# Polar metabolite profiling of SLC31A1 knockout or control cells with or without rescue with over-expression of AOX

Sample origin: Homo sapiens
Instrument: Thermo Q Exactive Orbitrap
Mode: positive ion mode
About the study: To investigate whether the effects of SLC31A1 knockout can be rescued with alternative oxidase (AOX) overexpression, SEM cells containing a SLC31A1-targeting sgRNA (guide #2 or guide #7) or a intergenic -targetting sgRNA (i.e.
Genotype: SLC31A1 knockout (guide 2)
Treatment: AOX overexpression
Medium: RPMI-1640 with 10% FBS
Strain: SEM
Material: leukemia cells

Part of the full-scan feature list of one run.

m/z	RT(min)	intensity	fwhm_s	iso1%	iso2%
277.139	10.20	5.5e4	8	-	-
193.144	10.20	4.1e4	38	-	-
264.071	10.22	2.1e5	41	-	-
204.050	10.22	1.6e5	14	-	-
236.077	10.22	1.2e5	36	-	-
221.077	10.25	1.9e5	12	-	-
401.070	10.25	1.6e5	26	-	-
209.003	10.25	9.8e4	27	-	-
262.103	10.25	7.1e4	24	-	-
421.095	10.25	6.1e4	53	-	-
202.180	10.25	4.4e4	452	-	-
198.149	10.25	2.8e4	15	-	-
314.108	10.27	2.5e5	43	-	-
390.102	10.27	1.3e5	48	-	-
335.097	10.27	1.1e5	47	-	-
418.096	10.27	6.9e4	53	-	-
201.051	10.27	4.3e4	9	-	-
142.026	10.27	3.8e4	8	-	-
404.059	10.27	3.7e4	9	-	-
95.060	10.27	3.3e4	21	-	-
266.087	10.30	2.4e5	66	-	-
433.094	10.30	2.4e5	41	-	-
431.078	10.30	1.7e5	36	-	-
353.107	10.30	1.1e5	30	-	-
332.060	10.30	7.9e4	48	-	-
430.118	10.30	5.8e4	111	-	-
402.123	10.30	5.5e4	9	-	-
315.071	10.30	4.6e4	76	-	-
150.998	10.30	4.2e4	12	-	-
359.059	10.30	3.5e4	11	-	-
241.155	10.30	2.8e4	12	-	-
263.076	10.32	1.8e5	74	-	-
368.081	10.32	8.9e4	55	-	-
482.114	10.32	8.5e4	18	-	-
324.058	10.37	2.7e5	14	-	-
488.003	10.37	4.8e4	12	-	-
158.081	10.37	3.8e4	446	-	-
442.118	10.40	2.0e5	65	-	-
243.026	10.40	1.1e5	14	-	-
357.055	10.40	7.3e4	11	-	-
248.087	10.40	7.3e4	20	-	-
405.113	10.40	7.2e4	56	-	-
868.132	10.40	6.4e4	12	-	-
283.019	10.40	6.2e4	15	-	-
494.112	10.40	4.1e4	9	-	-
112.050	10.40	4.0e4	12	-	-
158.165	10.40	3.9e4	23	-	-
172.024	10.40	3.7e4	11	-	-
510.144	10.40	3.1e4	12	-	-
408.112	10.42	2.4e5	35	17	-
369.053	10.42	2.0e5	12	-	-
339.102	10.42	1.8e5	44	-	-
314.074	10.42	9.7e4	15	-	-
485.053	10.42	5.3e4	11	-	-
322.112	10.42	4.3e4	12	-	-
445.058	10.42	4.0e4	11	-	-
172.116	10.42	3.7e4	12	-	-
524.124	10.42	3.6e4	8	-	-
432.082	10.42	3.3e4	21	-	-
179.064	10.42	3.3e4	18	-	-
259.045	10.45	1.9e5	23	-	-
312.092	10.45	1.8e5	41	-	-
281.026	10.45	5.0e4	8	-	-
133.069	10.45	3.4e4	20	-	-
319.063	10.47	2.5e5	52	-	-
345.042	10.47	2.0e5	15	-	-
317.047	10.47	1.4e5	32	-	-
484.129	10.47	1.3e5	24	23	-
489.085	10.47	1.1e5	14	-	-
447.074	10.47	1.1e5	90	-	-
523.129	10.47	8.4e4	56	-	-
386.093	10.47	8.1e4	20	-	-
618.146	10.47	6.3e4	15	-	-
304.102	10.47	5.3e4	12	-	-
505.118	10.47	5.3e4	20	-	-
245.027	10.47	5.2e4	11	-	-
478.062	10.47	5.1e4	6	-	-
223.075	10.50	3.1e5	14	-	-
361.075	10.50	8.9e4	77	-	-
440.102	10.50	8.2e4	41	-	-
340.122	10.50	4.5e4	15	-	-
487.108	10.50	3.4e4	6	-	-
150.055	10.50	3.4e4	29	-	-
370.133	10.53	1.7e5	14	-	-
184.049	10.53	1.6e5	15	-	-
415.084	10.53	1.3e5	18	-	-
363.032	10.53	9.4e4	15	-	-
273.072	10.53	7.5e4	24	-	-
540.157	10.53	7.2e4	18	-	-
405.100	10.53	6.1e4	65	-	-
598.142	10.53	5.9e4	14	-	-
389.129	10.53	5.2e4	6	-	-
232.043	10.53	5.0e4	17	-	-
383.129	10.53	4.8e4	8	-	-
312.071	10.53	3.8e4	9	-	-
222.097	10.53	3.5e4	20	-	-
545.113	10.53	3.4e4	9	-	-
227.055	10.55	2.7e5	15	-	-
360.054	10.55	6.9e4	23	-	-
354.102	10.55	6.3e4	61	-	-
388.086	10.55	5.6e4	81	-	-
326.048	10.55	5.3e4	12	-	-
405.064	10.55	3.7e4	26	-	-
382.095	10.55	3.6e4	12	-	-
400.107	10.55	3.6e4	17	-	-
261.072	10.58	2.9e5	14	-	-
289.054	10.58	2.2e5	29	-	-
200.056	10.58	1.7e5	14	-	-
274.056	10.58	1.6e5	23	-	-
318.092	10.58	1.4e5	14	-	-
424.108	10.58	1.3e5	72	-	-
271.044	10.58	1.2e5	27	-	-
414.123	10.58	1.2e5	106	-	-
171.005	10.58	1.1e5	14	-	-
245.065	10.58	1.1e5	80	-	-
168.011	10.58	8.9e4	29	-	-
377.070	10.58	6.7e4	111	-	-
496.110	10.58	4.5e4	14	-	-
193.013	10.58	4.4e4	12	-	-
103.058	10.58	4.0e4	50	-	-
203.056	10.58	4.0e4	11	-	-
493.080	10.58	3.6e4	11	-	-
305.049	10.60	2.5e5	24	-	-
301.053	10.60	1.4e5	52	-	-
307.077	10.60	1.4e5	26	-	-
182.045	10.60	1.2e5	24	-	-
389.069	10.60	1.2e5	53	-	-
128.034	10.60	1.1e5	30	-	-
286.055	10.60	1.0e5	20	-	-
225.039	10.60	8.5e4	23	-	-
379.086	10.60	8.5e4	136	-	-
348.091	10.60	7.7e4	52	-	-
334.076	10.60	7.4e4	44	-	-
205.082	10.60	7.4e4	14	-	-
285.071	10.60	6.5e4	43	-	-
468.999	10.60	6.4e4	11	-	-
247.045	10.60	5.7e4	21	-	-
211.024	10.60	5.7e4	39	-	-
453.086	10.60	5.7e4	27	-	-
323.060	10.60	5.2e4	18	-	-
215.066	10.60	4.9e4	26	-	-
429.061	10.60	4.7e4	55	-	-
189.039	10.60	4.6e4	18	-	-
454.997	10.60	3.8e4	11	-	-
146.045	10.60	3.6e4	26	-	-
338.071	10.63	2.6e5	27	-	-
426.123	10.63	2.1e5	99	21	-
350.070	10.63	1.9e5	62	-	-
167.034	10.63	1.7e5	18	-	-
279.071	10.63	1.6e5	53	-	-
213.040	10.63	1.4e5	21	-	-
277.055	10.63	1.4e5	41	-	-
265.055	10.63	1.1e5	14	-	-
403.084	10.63	1.0e5	87	-	-
282.082	10.63	9.5e4	20	-	-
476.033	10.63	9.4e4	11	-	-
196.061	10.63	7.1e4	17	-	-
139.039	10.63	6.6e4	27	-	-
351.009	10.63	6.1e4	20	-	-
333.081	10.63	5.9e4	43	-	-
331.076	10.63	5.8e4	37	-	-
259.056	10.63	5.7e4	27	-	-
229.034	10.63	5.3e4	20	-	-
209.045	10.63	5.1e4	85	-	-
151.039	10.63	4.6e4	14	-	-
297.021	10.63	4.0e4	11	-	-
125.023	10.63	3.8e4	15	-	-
517.131	10.63	3.7e4	15	-	-
210.040	10.63	3.6e4	17	-	-
396.093	10.63	3.4e4	11	-	-
313.054	10.63	3.3e4	18	-	-
165.018	10.63	3.2e4	11	-	-
411.112	10.65	3.1e5	18	-	-
219.050	10.65	3.0e5	12	-	-
261.061	10.65	2.6e5	26	-	-
447.018	10.65	2.0e5	15	-	-
258.061	10.65	1.4e5	68	-	-
441.066	10.65	1.4e5	29	-	-
367.097	10.65	1.2e5	67	-	-
458.022	10.65	9.9e4	9	-	-
287.039	10.65	8.3e4	26	-	-
185.045	10.65	8.2e4	23	-	-
137.023	10.65	7.0e4	20	-	-
349.087	10.65	7.0e4	26	-	-
425.092	10.65	6.9e4	64	-	-
327.070	10.65	5.7e4	49	-	-
241.034	10.65	5.4e4	21	-	-
190.035	10.65	5.1e4	70	-	-
446.022	10.65	5.0e4	9	-	-
295.084	10.65	4.2e4	50	-	-
468.114	10.65	4.1e4	17	-	-
376.096	10.65	3.9e4	15	-	-
273.037	10.68	3.6e5	15	-	-
373.074	10.68	1.3e5	78	-	-
201.040	10.68	1.2e5	20	-	-
246.985	10.68	1.1e5	26	-	-
387.064	10.68	9.2e4	37	-	-
300.092	10.68	8.7e4	44	-	-
214.091	10.68	7.0e4	146	-	-
313.029	10.68	6.6e4	12	-	-
173.044	10.68	6.2e4	20	-	-
297.060	10.68	4.9e4	61	-	-
462.992	10.68	4.9e4	8	-	-
137.071	10.68	4.2e4	145	-	-
358.075	10.68	3.8e4	14	-	-
257.029	10.68	3.7e4	8	-	-
179.034	10.68	3.4e4	21	-	-
443.081	10.68	3.3e4	9	-	-
268.967	10.68	3.3e4	9	-	-
175.071	10.70	1.1e5	12	-	-
448.119	10.70	1.0e5	23	-	-
345.081	10.70	8.8e4	58	-	-
381.103	10.70	8.1e4	75	-	-
358.134	10.70	6.4e4	11	-	-
195.029	10.70	5.4e4	55	-	-
291.047	10.70	5.2e4	9	-	-
398.072	10.70	5.0e4	40	-	-
426.068	10.70	4.6e4	24	-	-
346.123	10.70	4.4e4	11	-	-
506.112	10.70	4.3e4	60	-	-
464.138	10.70	3.6e4	21	-	-
153.018	10.70	3.6e4	60	-	-
141.018	10.73	3.0e5	17	-	-
295.065	10.73	2.9e5	14	-	-
383.117	10.73	8.4e4	38	-	-
313.066	10.73	7.2e4	18	-	-
303.070	10.73	6.4e4	78	-	-
460.203	10.73	3.0e4	21	-	-
172.116	10.73	3.0e4	9	-	-
589.043	10.75	1.8e5	14	21	-
155.034	10.75	1.2e5	23	-	-
231.050	10.75	1.1e5	24	-	-
387.033	10.75	7.1e4	26	-	-
567.060	10.75	7.0e4	12	-	-
464.101	10.75	6.8e4	14	-	-
355.065	10.75	5.8e4	102	-	-
458.130	10.75	5.8e4	9	-	-
351.031	10.75	5.5e4	12	-	-
529.988	10.75	4.7e4	23	-	-
627.945	10.75	4.0e4	12	-	-
570.997	10.78	1.9e5	21	27	-
737.991	10.78	1.2e5	17	-	-
190.050	10.78	8.3e4	489	-	-
180.050	10.78	6.8e4	11	-	-
589.009	10.78	5.7e4	18	-	-
391.044	10.78	5.6e4	15	-	-
363.091	10.80	2.5e5	61	-	-
529.970	10.80	2.1e5	20	28	-
809.007	10.80	1.0e5	14	-	-
164.128	10.80	6.2e4	30	-	-
445.977	10.80	3.8e4	34	-	-
346.056	10.80	3.6e4	9	-	-
381.082	10.83	2.1e5	23	-	-
97.028	10.83	2.0e5	17	-	-
97.027	10.83	9.9e4	17	-	-
448.972	10.83	5.5e4	20	-	-
830.991	10.83	4.9e4	9	-	-
154.050	10.83	3.2e4	8	-	-
141.066	10.83	3.0e4	11	-	-
399.103	10.85	7.7e4	18	-	-
176.038	10.85	7.0e4	11	-	-
442.964	10.85	5.2e4	15	-	-
286.076	10.85	4.6e4	20	-	-
738.993	10.85	4.5e4	11	-	-
826.035	10.85	4.3e4	8	-	-
149.060	10.85	3.1e4	34	-	-
463.071	10.88	3.0e5	17	17	-
383.081	10.88	1.1e5	23	-	-
468.004	10.88	8.0e4	18	-	-
404.059	10.88	6.6e4	33	-	-
317.060	10.88	3.5e4	15	-	-
302.048	10.88	3.4e4	8	-	-
168.066	10.88	3.3e4	26	-	-
280.066	10.91	2.1e5	14	-	-
480.098	10.91	1.2e5	18	24	-
485.053	10.91	8.8e4	18	-	-
538.141	10.91	4.4e4	75	-	-
363.067	10.91	4.4e4	15	-	-
464.975	10.91	3.9e4	14	-	-
260.197	10.91	3.3e4	8	-	-
563.120	10.91	3.1e4	15	-	-
160.133	10.91	2.9e4	37	-	-
152.057	10.93	1.9e5	15	-	-
333.043	10.93	1.6e5	43	-	-
308.097	10.93	1.5e5	34	-	-
177.051	10.93	1.4e5	11	-	-
463.107	10.93	1.3e5	40	-	-
134.045	10.93	1.1e5	12	-	-
310.076	10.93	7.9e4	63	-	-
292.066	10.93	7.5e4	37	-	-
164.055	10.93	6.2e4	38	-	-
321.081	10.93	5.2e4	69	-	-
538.084	10.93	5.0e4	8	-	-
334.087	10.93	4.6e4	12	-	-
208.061	10.93	3.7e4	23	-	-
247.056	10.96	2.0e5	11	-	-
370.097	10.96	1.2e5	31	-	-
386.047	10.96	9.2e4	14	-	-
359.069	10.96	6.2e4	12	-	-
464.138	10.96	3.6e4	15	-	-
308.061	10.96	3.6e4	8	-	-
303.047	10.98	2.8e5	18	-	-
321.057	10.98	5.0e4	9	-	-
172.061	10.98	3.2e4	11	-	-
319.113	11.01	6.9e4	15	-	-
229.046	11.01	6.2e4	14	-	-
343.039	11.01	5.6e4	11	-	-
374.092	11.01	4.7e4	54	-	-
386.092	11.01	4.2e4	37	-	-
453.086	11.01	3.6e4	17	-	-
429.101	11.01	3.3e4	9	-	-
475.068	11.03	2.2e5	18	19	-
524.124	11.03	2.0e5	20	26	-
375.113	11.03	1.1e5	12	-	-
417.064	11.03	6.3e4	92	-	-
394.095	11.03	5.5e4	58	-	-
405.063	11.03	3.0e4	12	-	-
253.034	11.03	2.9e4	12	-	-
521.113	11.06	7.1e4	73	-	-
179.064	11.06	3.5e4	180	-	-
482.996	11.06	3.2e4	14	-	-
387.052	11.06	3.2e4	17	-	-
467.115	11.06	3.0e4	12	-	-
207.124	11.06	2.8e4	51	-	-
592.171	11.06	2.5e4	8	-	-
327.079	11.08	3.0e5	12	-	-
243.050	11.08	2.8e5	14	-	-
381.042	11.08	2.3e5	14	-	-
388.144	11.08	1.7e5	14	-	-
252.993	11.08	1.5e5	49	-	-
435.075	11.08	1.3e5	34	-	-
350.155	11.08	1.1e5	14	-	-
412.107	11.08	7.7e4	51	-	-
498.145	11.08	7.7e4	31	-	-
375.052	11.08	7.2e4	28	-	-
329.048	11.08	5.4e4	66	-	-
355.097	11.08	5.4e4	18	-	-
491.044	11.08	4.3e4	12	-	-
372.091	11.08	4.0e4	8	-	-
268.967	11.08	3.4e4	20	-	-
129.066	11.08	2.6e4	18	-	-
181.009	11.11	1.7e5	46	-	-
470.080	11.11	1.7e5	14	-	-
452.103	11.11	8.9e4	113	-	-
330.081	11.11	7.7e4	17	-	-
503.102	11.11	7.0e4	67	-	-
343.053	11.11	6.2e4	12	-	-
431.102	11.11	5.7e4	9	-	-
463.089	11.11	5.5e4	15	-	-
287.087	11.11	4.1e4	11	-	-
404.081	11.11	3.8e4	14	-	-
434.105	11.11	3.5e4	6	-	-
525.090	11.11	3.2e4	14	-	-
265.056	11.13	7.6e4	12	-	-
112.050	11.13	7.2e4	8	-	-
462.145	11.13	4.5e4	26	-	-
241.034	11.13	3.2e4	21	-	-
89.071	11.13	2.8e4	18	-	-
505.119	11.16	4.0e4	38	-	-
426.007	11.19	2.4e5	17	-	-
514.121	11.19	4.3e4	17	-	-
382.096	11.19	3.9e4	51	-	-
132.102	11.19	3.5e4	84	-	-
467.020	11.19	3.3e4	6	-	-
330.029	11.21	8.8e4	29	-	-
112.051	11.21	8.2e4	17	-	-
460.129	11.21	6.6e4	47	-	-
410.092	11.21	3.7e4	18	-	-
360.053	11.21	3.3e4	43	-	-
323.060	11.21	3.2e4	21	-	-
196.982	11.21	3.0e4	15	-	-
429.063	11.21	2.6e4	12	-	-
359.039	11.24	9.1e4	18	-	-
288.071	11.24	8.2e4	24	-	-
449.104	11.24	4.3e4	23	-	-
450.065	11.24	3.4e4	26	-	-
126.055	11.24	3.0e4	109	-	-
379.047	11.24	2.8e4	14	-	-
114.055	11.24	2.8e4	9	-	-
354.083	11.26	2.9e5	18	13	-
353.087	11.26	7.6e4	17	-	-
427.098	11.26	6.9e4	23	-	-
602.156	11.26	4.9e4	86	-	-
560.124	11.26	4.7e4	23	-	-
584.144	11.26	4.4e4	123	-	-
542.117	11.26	3.7e4	14	-	-
457.058	11.26	3.5e4	20	-	-
392.062	11.26	3.3e4	21	-	-
496.110	11.26	3.1e4	32	-	-
721.502	11.26	2.6e4	11	-	-
539.125	11.26	2.3e4	9	-	-
706.507	11.29	5.7e4	23	-	-
175.144	11.29	4.7e4	20	-	-
465.085	11.29	4.7e4	97	-	-
445.110	11.29	3.7e4	28	-	-
290.146	11.29	3.5e4	8	-	-
531.098	11.29	3.4e4	12	-	-
189.040	11.29	3.1e4	14	-	-
746.095	11.31	1.8e5	12	28	-
645.128	11.31	8.4e4	17	-	-
